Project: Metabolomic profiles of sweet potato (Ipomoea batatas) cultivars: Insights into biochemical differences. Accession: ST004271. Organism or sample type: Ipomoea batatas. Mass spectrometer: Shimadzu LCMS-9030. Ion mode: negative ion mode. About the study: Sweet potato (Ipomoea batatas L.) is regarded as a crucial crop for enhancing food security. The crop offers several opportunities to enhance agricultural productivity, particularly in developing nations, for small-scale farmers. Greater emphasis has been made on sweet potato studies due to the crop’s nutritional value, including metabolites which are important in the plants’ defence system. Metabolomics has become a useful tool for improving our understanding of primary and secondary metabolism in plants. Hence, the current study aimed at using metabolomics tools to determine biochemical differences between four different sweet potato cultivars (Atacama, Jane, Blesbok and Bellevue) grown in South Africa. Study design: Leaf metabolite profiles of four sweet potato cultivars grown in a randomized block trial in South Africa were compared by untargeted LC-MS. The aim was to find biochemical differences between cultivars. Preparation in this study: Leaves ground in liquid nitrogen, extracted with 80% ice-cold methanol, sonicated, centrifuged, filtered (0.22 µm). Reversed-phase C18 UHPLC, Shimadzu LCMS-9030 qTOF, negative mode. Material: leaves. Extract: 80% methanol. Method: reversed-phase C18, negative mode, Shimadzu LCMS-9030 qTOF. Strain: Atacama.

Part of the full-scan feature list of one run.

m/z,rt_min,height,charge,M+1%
661.1609,3.75,2.0e3,-,-
583.1497,3.75,1.9e3,-,-
927.2228,3.75,1.8e3,-,-
865.1872,3.75,1.7e3,-,-
349.1870,3.75,1.7e3,-,-
439.0448,3.75,1.6e3,-,-
675.1386,3.75,1.4e3,-,-
357.0619,3.75,1.3e3,-,-
811.2181,3.75,1.2e3,-,-
975.2421,3.75,1.1e3,-,-
639.1367,3.75,1.1e3,-,-
890.1894,3.75,1.0e3,-,-
269.0814,3.75,1.0e3,-,-
225.1132,3.75,1.0e3,-,-
385.1640,3.76,2.8e3,-,-
883.1962,3.76,2.3e3,1,51
411.1339,3.76,2.0e3,-,-
383.1393,3.76,2.0e3,-,-
655.1357,3.76,1.8e3,-,-
636.1645,3.76,1.6e3,-,-
555.1259,3.76,1.6e3,-,-
413.1446,3.76,1.4e3,-,-
783.1829,3.76,1.4e3,-,-
433.5989,3.76,1.2e3,-,-
668.1565,3.76,1.2e3,-,-
648.1488,3.76,1.2e3,-,-
404.0712,3.76,1.2e3,-,-
824.2136,3.76,1.1e3,-,-
650.1579,3.76,9.8e2,-,-
494.1031,3.76,2.3e3,-,-
499.1178,3.76,1.7e3,-,-
671.1864,3.76,1.6e3,-,-
753.1694,3.76,1.6e3,-,-
455.0341,3.76,1.5e3,-,-
192.9964,3.76,1.2e3,-,-
789.1856,3.76,1.1e3,-,-
498.1198,3.76,2.9e3,-,-
755.1876,3.76,1.7e3,1,66
715.1303,3.76,1.7e3,1,44
855.1963,3.76,1.3e3,-,-
610.1445,3.76,1.3e3,-,-
583.1097,3.76,1.2e3,-,-
835.2192,3.76,1.2e3,-,-
431.0989,3.76,1.1e3,-,-
403.0678,3.77,3.9e3,-,-
741.2065,3.77,3.3e3,1,34
651.1545,3.77,1.6e3,-,-
985.2099,3.77,1.4e3,-,-
928.2244,3.77,1.1e3,-,-
477.1046,3.77,1.1e3,-,-
473.1094,3.77,1.0e3,-,-
757.1617,3.77,9.8e2,-,-
304.9799,3.77,9.8e2,-,-
813.1928,3.77,2.8e3,1,49
799.1993,3.77,2.5e3,1,47
647.1466,3.77,2.4e3,-,-
857.2163,3.77,1.9e3,-,-
511.0939,3.77,1.2e3,-,-
643.1368,3.77,1.2e3,-,-
839.1736,3.77,1.1e3,-,-
881.1834,3.77,2.6e3,1,49
573.0570,3.77,2.0e3,-,-
981.2703,3.77,1.4e3,-,-
808.2102,3.77,1.4e3,-,-
741.1669,3.77,1.1e3,-,-
763.2101,3.78,4.0e3,1,42
819.2185,3.78,3.4e3,-,-
822.1107,3.78,1.4e3,1,54
605.1159,3.78,1.1e3,-,-
451.0884,3.78,1.6e3,-,-
633.0561,3.78,1.3e3,1,59
971.2308,3.78,1.3e3,-,-
357.1194,3.78,1.1e3,-,-
541.5763,3.78,1.1e3,-,-
516.7440,3.79,3.1e3,-,-
516.5560,3.79,3.0e3,-,-
517.5947,3.79,2.0e3,-,-
517.7591,3.79,1.8e3,-,-
805.0773,3.79,1.5e3,-,-
512.9383,3.79,1.3e3,-,-
984.2901,3.79,1.2e3,-,-
516.6918,3.79,3.5e3,-,-
643.0347,3.79,1.9e3,-,-
517.6221,3.79,1.8e3,-,-
820.2238,3.79,1.6e3,-,-
883.2262,3.79,2.5e3,1,30
516.8053,3.79,2.4e3,1,45
481.0935,3.79,1.1e3,2,49
781.1397,3.79,1.0e3,2,77
516.3139,3.80,2.6e3,-,-
516.3429,3.80,2.1e3,-,-
983.2876,3.80,2.1e3,-,-
517.7028,3.80,2.1e3,-,-
516.9549,3.80,1.5e3,-,-
517.2678,3.80,1.5e3,-,-
529.0989,3.80,1.2e3,-,-
515.7837,3.80,3.8e3,2,77
516.7172,3.80,3.5e3,3,63
516.3954,3.80,2.9e3,-,-
516.5292,3.80,2.6e3,-,-
